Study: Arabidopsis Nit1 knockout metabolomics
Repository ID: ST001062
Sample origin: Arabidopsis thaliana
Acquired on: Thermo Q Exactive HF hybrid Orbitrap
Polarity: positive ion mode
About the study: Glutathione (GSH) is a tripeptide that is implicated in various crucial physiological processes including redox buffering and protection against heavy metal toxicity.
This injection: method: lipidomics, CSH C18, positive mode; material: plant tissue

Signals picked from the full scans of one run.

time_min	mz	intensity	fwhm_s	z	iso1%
0.45	135.1169	6.4e5	3	-	-
0.45	399.1771	6.4e5	1	-	-
0.45	161.1325	6.3e5	2	-	-
0.45	163.1119	6.2e5	2	-	-
0.45	225.1122	6.2e5	1	-	-
0.45	397.1264	5.9e5	1	-	-
0.45	307.2633	5.6e5	1	-	-
0.45	133.0761	3.2e6	2	-	-
0.45	146.0601	2.8e6	3	-	-
0.45	229.1549	2.1e6	2	-	-
0.45	172.1333	1.7e6	2	-	-
0.45	210.0621	1.2e6	2	-	-
0.45	183.1018	1.0e6	2	-	-
0.45	191.1103	9.4e5	1	-	-
0.45	235.1805	9.2e5	2	-	-
0.45	191.0816	8.7e5	2	-	-
0.45	149.0963	8.1e5	2	-	-
0.45	166.0157	8.0e5	1	-	-
0.45	323.2584	8.0e5	2	-	-
0.45	147.0555	7.9e5	1	-	-
0.45	220.1367	6.5e5	2	-	-
0.45	194.1176	6.2e5	3	-	-
0.45	217.9880	6.0e5	1	-	-
0.46	240.0820	4.0e6	2	1	16
0.46	353.1348	2.0e6	2	-	-
0.46	289.2310	1.4e6	2	-	-
0.46	543.3145	1.3e6	2	-	-
0.46	813.2575	1.1e6	2	-	-
0.46	279.0631	6.7e5	1	-	-
0.47	247.1841	3.5e6	2	1	16
0.47	381.1659	3.4e6	2	1	26
0.47	200.0177	1.6e6	2	-	-
0.47	144.0479	1.4e6	2	-	-
0.47	182.0272	1.2e6	2	-	-
0.47	138.1279	1.1e6	2	-	-
0.47	258.1340	9.8e5	2	-	-
0.47	143.1180	8.0e5	2	-	-
0.47	175.1687	7.2e5	2	-	-
0.47	224.1081	6.3e5	2	-	-
0.47	286.1652	6.1e5	2	-	-
0.47	212.0920	3.0e6	2	1	16
0.47	212.1649	1.2e6	1	-	-
0.48	242.1753	4.6e6	2	1	15
0.48	128.0530	4.3e6	1	-	-
0.48	239.1282	1.5e6	2	-	-
0.48	179.1067	1.5e6	2	-	-
0.48	230.0074	1.3e6	1	-	-
0.48	193.0506	1.2e6	1	-	-
0.48	236.1132	1.0e6	2	-	-
0.48	133.0683	9.9e5	1	-	-
0.48	230.1755	9.4e5	1	-	-
0.48	217.1073	9.1e5	1	-	-
0.48	251.1856	8.0e5	1	-	-
0.48	214.1443	7.8e5	2	-	-
0.48	256.1546	7.7e5	1	-	-
0.48	420.2232	5.8e5	3	-	-
0.48	277.0841	5.6e5	1	-	-
0.49	209.2015	4.2e6	2	1	15
0.49	200.1647	1.4e6	2	-	-
0.49	447.1766	1.2e6	2	-	-
0.49	423.2032	1.1e6	2	1	36
0.49	284.1860	8.9e5	2	-	-
0.49	216.1420	5.5e5	2	-	-
0.49	216.1960	3.8e6	2	-	-
0.49	261.2540	7.3e5	2	-	-
0.50	207.1593	1.9e6	2	-	-
0.50	236.1317	1.3e6	2	-	-
0.50	168.1021	1.3e6	2	-	-
0.50	213.1603	1.2e6	1	-	-
0.50	407.2083	8.2e5	3	-	-
0.51	289.2489	3.9e6	2	1	18
0.51	163.1330	2.4e6	25	1	8
0.51	251.1249	1.8e6	2	-	-
0.51	282.1470	1.5e6	2	1	16
0.51	266.1729	1.0e6	2	-	-
0.51	181.1224	9.1e5	3	1	15
0.51	154.1228	6.4e5	1	-	-
0.51	224.1859	5.7e5	2	-	-
0.52	227.1280	1.5e6	2	-	-
0.52	214.1798	8.1e5	3	1	19
0.52	246.1703	6.0e5	3	-	-
0.52	230.2118	2.3e6	2	-	-
0.52	243.2070	7.5e5	2	-	-
0.53	257.1288	6.7e5	2	-	-
0.53	130.0653	6.2e5	2	-	-
0.54	225.1963	1.4e6	2	-	-
0.54	307.1875	1.2e6	2	-	-
0.54	158.0966	1.2e6	2	-	-
0.54	156.0844	1.1e6	2	-	-
0.54	258.0388	8.6e5	2	-	-
0.54	242.0647	6.6e5	2	-	-
0.54	256.1700	2.0e6	2	1	19
0.54	665.4060	1.2e6	2	1	43
0.55	266.1520	4.7e6	3	1	11
0.55	175.1484	8.6e5	3	-	-
0.55	292.2638	6.6e5	2	-	-
0.56	250.1781	4.8e6	3	1	16
0.56	211.1696	1.5e6	3	1	15
0.56	193.1590	1.5e6	3	1	15
0.57	187.1265	1.2e6	3	-	-
0.57	173.1650	9.7e5	2	-	-
0.58	256.0802	5.7e6	2	1	9
0.58	321.2032	4.7e6	2	1	14
0.58	272.0543	4.3e6	2	1	10
0.58	170.1000	4.0e6	2	-	-
0.58	467.1894	3.5e6	2	-	-
0.58	149.0235	2.9e6	6	-	-
0.58	278.1358	1.4e6	2	-	-
0.58	335.2189	1.0e6	2	-	-
0.58	233.1127	7.0e5	2	-	-
0.58	238.0897	6.1e5	2	-	-
0.58	302.1353	6.1e5	2	-	-
0.59	291.1958	1.4e6	2	-	-
0.60	181.1225	1.6e6	2	-	-
0.60	237.0694	1.0e6	2	-	-
0.60	272.2226	7.6e5	1	-	-
0.62	149.0236	3.5e6	13	-	-
0.63	343.2960	6.3e5	2	-	-
0.64	248.1141	9.5e5	2	-	-
0.64	160.0759	7.5e5	3	1	15
0.64	327.0085	6.8e5	2	-	-
0.64	329.0056	6.6e5	2	-	-
0.65	275.2009	2.4e6	2	-	-
0.65	340.2487	1.9e6	2	1	21
0.65	368.2800	1.3e6	2	1	23
0.65	257.1903	1.1e6	2	1	19
0.66	1048.8257	2.5e6	3	-	-
0.66	1052.8301	9.6e5	3	2	70
0.66	1052.5802	9.1e5	3	2	123
0.68	271.1696	1.8e6	2	1	22
0.68	271.1445	1.6e6	2	1	16
0.68	453.1680	8.8e5	2	-	-
0.68	502.3169	6.6e5	1	-	-
0.69	437.1940	7.0e5	2	-	-
0.70	256.2275	1.1e6	4	1	15
0.73	363.2624	1.3e6	2	-	-
0.73	200.2375	1.2e6	1	-	-
0.73	428.3851	1.0e6	2	-	-
0.73	343.2271	7.8e5	3	1	21
0.74	214.2522	2.3e6	1	-	-
0.74	509.2728	1.1e6	1	-	-
0.74	504.3174	9.2e5	1	-	-
0.74	149.0600	6.2e5	2	-	-
0.74	332.1497	5.6e5	1	-	-
0.75	378.2908	1.9e6	1	1	30
0.75	230.2481	1.5e6	1	-	-
0.75	372.2749	9.2e5	1	-	-
0.75	301.2166	7.4e5	2	-	-
0.75	277.1802	6.6e5	1	-	-
0.76	599.4103	3.0e6	1	1	46
0.76	213.1492	1.6e6	1	-	-
0.76	360.3112	1.3e6	1	-	-
0.76	181.1225	8.8e5	2	-	-
0.78	131.1293	1.9e6	2	-	-
0.81	131.1293	1.9e6	4	-	-
0.83	149.0235	2.6e6	3	-	-
0.88	279.1019	6.9e5	3	1	22
0.89	131.1293	1.4e6	7	-	-
0.89	599.4105	1.1e6	5	1	44
0.90	518.3249	1.1e6	7	1	29
0.90	244.2275	8.2e5	4	1	12
0.92	149.0236	2.6e6	4	-	-
0.96	327.2322	1.0e6	4	1	25
0.96	466.2131	6.2e5	3	1	31
0.97	304.3002	1.7e6	3	1	24
0.97	131.1293	1.2e6	4	-	-
0.97	316.2275	5.7e5	3	1	24
0.99	294.2067	7.0e5	3	1	18
0.99	293.2114	6.4e5	4	1	20
1.00	268.2638	3.2e6	4	1	19
1.00	163.1330	1.2e6	6	-	-
1.00	308.2563	5.4e6	3	1	18
1.02	149.0235	3.1e6	2	-	-
1.02	267.1859	2.1e6	8	-	-
1.02	480.3537	9.9e5	3	1	28
1.03	422.3745	1.1e6	3	1	25
1.04	163.1330	1.3e6	2	-	-
1.04	267.1727	1.2e6	3	1	13
1.04	367.2459	5.7e5	3	1	23
1.05	214.0993	9.3e5	2	-	-
1.06	520.3404	1.9e6	3	1	30
1.07	383.2585	1.0e6	3	1	28
1.08	163.1330	1.4e6	5	-	-
1.09	478.2934	5.9e5	3	1	23
1.10	599.4104	2.2e6	8	1	43
1.11	335.1257	2.8e6	3	1	19
1.11	351.0998	6.5e5	2	1	17
1.12	318.3006	1.2e6	3	1	19
1.14	537.3043	6.3e5	3	1	33
1.15	520.3406	2.6e6	3	1	29
1.15	268.1941	2.4e6	3	-	-
1.15	466.2935	1.1e6	3	1	26
1.15	184.0998	1.1e6	2	1	11
1.15	797.4457	6.4e5	3	1	45
1.15	340.2851	3.2e6	3	1	20
1.15	312.2536	8.4e5	3	1	19
1.16	295.2272	3.6e6	3	1	18
1.16	317.2091	1.5e6	3	1	20
1.16	347.2198	7.2e5	3	1	20
1.17	397.2931	9.5e5	6	1	21
